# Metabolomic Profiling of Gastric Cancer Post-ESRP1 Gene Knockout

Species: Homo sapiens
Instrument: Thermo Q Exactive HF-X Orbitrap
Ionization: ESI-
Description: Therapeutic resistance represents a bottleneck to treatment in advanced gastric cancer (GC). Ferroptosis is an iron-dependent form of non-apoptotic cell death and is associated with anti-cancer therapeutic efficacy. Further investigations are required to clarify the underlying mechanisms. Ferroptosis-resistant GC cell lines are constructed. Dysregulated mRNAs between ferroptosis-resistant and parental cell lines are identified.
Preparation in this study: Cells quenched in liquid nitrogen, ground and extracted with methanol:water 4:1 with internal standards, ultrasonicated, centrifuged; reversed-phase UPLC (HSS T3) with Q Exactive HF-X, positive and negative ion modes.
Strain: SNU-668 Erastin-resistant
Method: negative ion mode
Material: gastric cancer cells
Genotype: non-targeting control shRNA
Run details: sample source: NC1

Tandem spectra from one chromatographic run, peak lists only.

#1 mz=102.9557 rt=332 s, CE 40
[92.9590]=100
[58.2520]=36
[69.8026]=35
[93.1752]=33

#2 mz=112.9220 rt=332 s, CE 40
[112.9222]=100
[102.9877]=17
[80.0802]=7
[78.0484]=6

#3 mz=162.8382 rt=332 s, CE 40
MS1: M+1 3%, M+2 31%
[162.8383]=100
[147.0444]=1
[127.8695]=1
[125.8722]=1

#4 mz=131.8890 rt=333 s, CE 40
[131.8891]=100
[115.9194]=6

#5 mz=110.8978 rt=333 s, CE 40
[110.8981]=100
[68.9948]=57

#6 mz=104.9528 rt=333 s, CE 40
[92.9591]=100
[68.7070]=39
[74.8123]=36
[51.7696]=36

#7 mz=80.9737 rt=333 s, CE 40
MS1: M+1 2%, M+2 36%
[51.8730]=100

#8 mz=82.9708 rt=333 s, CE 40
[51.4053]=100
[80.0626]=99

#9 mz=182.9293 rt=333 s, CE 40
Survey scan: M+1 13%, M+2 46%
[61.9872]=100
[182.9294]=53

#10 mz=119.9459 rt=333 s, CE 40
[61.9873]=100
[92.9587]=46
[76.9637]=10
[80.0604]=5
[114.9028]=5

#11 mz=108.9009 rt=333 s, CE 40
[108.9005]=100
[66.1554]=81
[91.0846]=75

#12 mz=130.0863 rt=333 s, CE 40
[130.0864]=100
[102.9874]=43
[79.4579]=9

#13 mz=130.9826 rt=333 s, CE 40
[102.9876]=100
[115.9191]=33

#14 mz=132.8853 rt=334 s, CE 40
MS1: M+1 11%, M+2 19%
[132.8852]=100
[92.0246]=3
[50.7228]=2

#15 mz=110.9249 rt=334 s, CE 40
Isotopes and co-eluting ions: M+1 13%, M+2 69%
[110.9249]=100
[92.2083]=6
[58.1480]=5
[66.4000]=4

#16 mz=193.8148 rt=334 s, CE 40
[160.8412]=100
[158.8457]=10
[61.9872]=7
[193.8149]=5

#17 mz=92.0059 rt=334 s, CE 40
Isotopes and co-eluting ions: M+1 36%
[80.0567]=100
[58.2270]=98
[52.9961]=89
[85.6529]=74

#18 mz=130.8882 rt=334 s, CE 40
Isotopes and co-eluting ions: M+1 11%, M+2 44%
[130.8882]=100
[102.9874]=3

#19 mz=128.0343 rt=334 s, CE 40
[128.0343]=100
[53.8083]=13

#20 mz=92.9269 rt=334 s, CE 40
[92.9269]=100

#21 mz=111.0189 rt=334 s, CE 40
[111.0184]=100
[68.9947]=18
[80.1471]=14
[80.5687]=12

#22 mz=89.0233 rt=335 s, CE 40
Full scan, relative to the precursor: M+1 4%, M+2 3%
[89.0233]=100
[71.0131]=3
[87.0079]=2
[59.0620]=1

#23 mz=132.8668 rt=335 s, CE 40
[132.8659]=100
[92.0246]=10
[99.9247]=7
[128.8544]=5
[80.0369]=4

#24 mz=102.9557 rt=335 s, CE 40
[92.9588]=100
[60.9689]=61
[74.9931]=52
[57.0336]=49

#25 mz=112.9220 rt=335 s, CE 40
[112.9219]=100
[102.9869]=16
[68.9945]=7
[100.3428]=6

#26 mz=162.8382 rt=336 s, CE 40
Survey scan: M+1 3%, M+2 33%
[162.8383]=100
[127.8696]=1
[147.0436]=1
[125.8724]=1

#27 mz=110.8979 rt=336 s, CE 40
[110.8978]=100
[81.6004]=77

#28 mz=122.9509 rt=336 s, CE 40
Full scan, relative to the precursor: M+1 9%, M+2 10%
[94.9560]=100
[96.9512]=25
[114.1273]=23

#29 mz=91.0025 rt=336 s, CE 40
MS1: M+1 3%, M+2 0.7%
[51.2518]=100

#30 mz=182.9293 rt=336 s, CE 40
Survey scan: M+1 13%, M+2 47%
[61.9872]=100
[182.9293]=54

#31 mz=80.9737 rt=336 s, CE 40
[80.9157]=100

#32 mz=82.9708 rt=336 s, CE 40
[71.0227]=100
[71.0320]=93
[59.2291]=93

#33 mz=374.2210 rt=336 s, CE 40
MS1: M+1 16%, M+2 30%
[216.3302]=100
[303.1267]=85
[244.8713]=81
[195.8334]=67
[250.5972]=54

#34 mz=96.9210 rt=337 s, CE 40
[78.9580]=100
[96.9208]=22

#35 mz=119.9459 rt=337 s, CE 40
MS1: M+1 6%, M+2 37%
[61.9873]=100
[92.9588]=53
[76.9637]=11

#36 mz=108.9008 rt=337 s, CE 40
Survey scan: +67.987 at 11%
[108.8998]=100
[67.4643]=98
[55.4109]=94

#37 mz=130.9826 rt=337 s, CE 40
[102.9876]=100
[61.9873]=30

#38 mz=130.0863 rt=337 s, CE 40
[130.0865]=100
[102.9882]=41
[86.9923]=10

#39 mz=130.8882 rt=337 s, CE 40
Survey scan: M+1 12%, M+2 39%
[130.8882]=100
[102.9877]=2

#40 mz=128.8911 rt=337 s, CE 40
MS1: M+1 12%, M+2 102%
[128.8911]=100
[102.9872]=2

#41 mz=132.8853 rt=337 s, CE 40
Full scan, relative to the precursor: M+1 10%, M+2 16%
[132.8855]=100
[92.0244]=4
[115.9196]=3
[99.9238]=2
[107.0351]=1

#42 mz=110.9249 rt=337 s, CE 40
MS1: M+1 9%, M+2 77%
[110.9251]=100
[103.6007]=6
[91.3388]=5
[97.4804]=5
[107.4353]=5
[78.5961]=4

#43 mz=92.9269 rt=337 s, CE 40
[92.9269]=100
[58.9470]=3

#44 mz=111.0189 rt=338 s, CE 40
[111.0192]=100
[80.0705]=13
[99.9203]=12

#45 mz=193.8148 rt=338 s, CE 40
[160.8412]=100
[158.8459]=9
[61.9872]=9
[193.8147]=4

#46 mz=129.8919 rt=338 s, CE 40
[129.8916]=100
[102.9872]=29
[61.9872]=9
[85.0642]=9
[86.9927]=5

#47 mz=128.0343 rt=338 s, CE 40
[128.0341]=100
[61.9870]=21
[101.5849]=16
[86.4426]=15

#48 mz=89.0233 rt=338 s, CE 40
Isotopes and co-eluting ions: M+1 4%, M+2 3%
[89.0233]=100
[87.0074]=2
[71.0125]=2

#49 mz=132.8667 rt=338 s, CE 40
[132.8658]=100
[92.0248]=7
[99.9257]=4
[80.0601]=4

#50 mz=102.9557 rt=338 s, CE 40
[92.9582]=100
[90.5514]=41
[78.3377]=37
[67.5320]=34

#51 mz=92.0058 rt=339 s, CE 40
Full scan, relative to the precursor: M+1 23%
[78.4434]=100
[52.4814]=96

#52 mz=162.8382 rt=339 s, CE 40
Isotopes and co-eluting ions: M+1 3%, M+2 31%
[162.8383]=100
[127.8696]=1
[147.0445]=1

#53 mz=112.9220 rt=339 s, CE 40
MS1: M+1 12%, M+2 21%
[112.9220]=100
[102.9872]=11
[68.9949]=6
[60.3406]=5

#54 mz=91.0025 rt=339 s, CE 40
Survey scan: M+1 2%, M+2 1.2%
[63.7856]=100

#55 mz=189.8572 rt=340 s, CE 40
[143.8642]=100
[61.9873]=20
[145.8622]=18
[189.8582]=14
[161.8749]=13
[127.8695]=8
[102.9479]=6
[144.8651]=5

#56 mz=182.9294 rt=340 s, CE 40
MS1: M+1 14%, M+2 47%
[61.9873]=100
[182.9294]=54

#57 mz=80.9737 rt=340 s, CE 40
[61.5245]=100
[70.2296]=100

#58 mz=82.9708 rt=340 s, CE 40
[68.3487]=100

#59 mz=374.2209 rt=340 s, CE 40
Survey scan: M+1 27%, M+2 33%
[303.0919]=100
[155.9100]=92
[130.8881]=87
[374.2250]=75
[128.8901]=63

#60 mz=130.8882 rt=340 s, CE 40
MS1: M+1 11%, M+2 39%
[130.8882]=100
[102.9875]=2
[115.9205]=1

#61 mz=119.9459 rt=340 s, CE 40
[61.9872]=100
[92.9588]=62
[76.9641]=7
[67.5067]=6
[74.7862]=5

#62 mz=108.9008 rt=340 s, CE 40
[108.9013]=100
[51.5249]=55

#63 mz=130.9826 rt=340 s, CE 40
[102.9876]=100
[61.9871]=27
[115.9198]=27
[107.9749]=22

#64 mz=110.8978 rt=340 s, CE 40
[110.9249]=100
[111.0192]=30
[110.8979]=11

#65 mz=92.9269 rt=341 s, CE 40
[92.9269]=100
[54.0384]=4
[72.2536]=4
[54.4606]=4
[86.6643]=4
[58.4067]=3
[88.5283]=3

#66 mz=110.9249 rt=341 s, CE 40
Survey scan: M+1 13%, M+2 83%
[110.9248]=100
[60.0475]=5

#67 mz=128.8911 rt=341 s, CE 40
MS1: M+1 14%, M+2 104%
[128.8911]=100
[102.9875]=2
[61.9871]=1

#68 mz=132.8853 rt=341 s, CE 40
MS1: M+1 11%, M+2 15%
[132.8855]=100
[92.0245]=4
[115.9197]=2
[99.9240]=2
[107.0344]=2
[114.9102]=1
[84.0536]=1

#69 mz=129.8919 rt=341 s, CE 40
[129.8917]=100
[102.9875]=31
[61.9872]=7
[76.0232]=4

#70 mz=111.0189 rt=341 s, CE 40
[111.0191]=100
[79.2711]=17
[50.1256]=16
[50.4255]=16
[83.4331]=14

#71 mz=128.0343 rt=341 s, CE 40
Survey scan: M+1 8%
[128.0347]=100
[61.9873]=21
[60.3296]=19
[71.1288]=13

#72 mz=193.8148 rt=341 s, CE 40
[160.8412]=100
[61.9872]=10
[158.8456]=9

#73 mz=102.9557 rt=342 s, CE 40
[92.9591]=100
[89.7680]=47
[85.8456]=42

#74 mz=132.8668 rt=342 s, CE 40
[132.8661]=100
[99.9246]=7
[92.0245]=5
[104.9846]=5
[115.9202]=4
[107.0354]=3

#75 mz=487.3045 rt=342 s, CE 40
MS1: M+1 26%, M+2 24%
[487.3053]=100
[303.1099]=10
[68.0330]=9
[165.7936]=9
[204.9637]=8

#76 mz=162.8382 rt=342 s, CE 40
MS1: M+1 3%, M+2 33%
[162.8383]=100
[147.0436]=1
[127.8697]=1

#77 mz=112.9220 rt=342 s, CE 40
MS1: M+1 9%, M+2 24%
[112.9221]=100
[102.9872]=9
[68.9943]=9
[86.9914]=6

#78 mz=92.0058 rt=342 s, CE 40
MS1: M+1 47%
[80.1139]=100
[74.7371]=92
[57.2627]=89
[51.8030]=81

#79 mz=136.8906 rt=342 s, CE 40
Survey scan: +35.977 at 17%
[110.9249]=100
[94.9300]=27
[136.8909]=19
[61.9873]=5

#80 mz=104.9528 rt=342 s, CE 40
[92.9590]=100
[76.9640]=63
[94.9565]=38
[101.5558]=34
[52.5950]=28
[56.4328]=26

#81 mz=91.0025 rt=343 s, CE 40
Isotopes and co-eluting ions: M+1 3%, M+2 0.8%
[57.0494]=100
[81.5445]=89

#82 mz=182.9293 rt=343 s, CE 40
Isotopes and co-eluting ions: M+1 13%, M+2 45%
[61.9872]=100
[182.9293]=53

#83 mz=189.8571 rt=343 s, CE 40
[143.8643]=100
[61.9872]=19
[189.8580]=13
[145.8629]=13
[161.8757]=11
[127.8688]=8
[102.9483]=7
[144.8658]=5

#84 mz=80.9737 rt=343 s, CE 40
[66.2498]=100
[55.5078]=88

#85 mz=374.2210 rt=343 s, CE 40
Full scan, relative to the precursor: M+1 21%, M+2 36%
[374.2212]=100
[303.0916]=50
[140.9162]=23
[240.9691]=19

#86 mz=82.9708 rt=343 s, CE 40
[50.2375]=100

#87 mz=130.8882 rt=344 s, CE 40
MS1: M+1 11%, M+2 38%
[130.8882]=100
[102.9875]=2

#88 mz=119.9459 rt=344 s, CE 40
[61.9872]=100
[92.9586]=44
[76.9641]=9
[93.9587]=5

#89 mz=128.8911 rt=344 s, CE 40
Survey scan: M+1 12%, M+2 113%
[128.8912]=100
[102.9870]=2
[61.9868]=1

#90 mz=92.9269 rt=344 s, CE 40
[92.9269]=100
[51.2457]=4

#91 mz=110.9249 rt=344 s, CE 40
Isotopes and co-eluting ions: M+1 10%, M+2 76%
[110.9249]=100
[92.2567]=4
[65.7986]=4
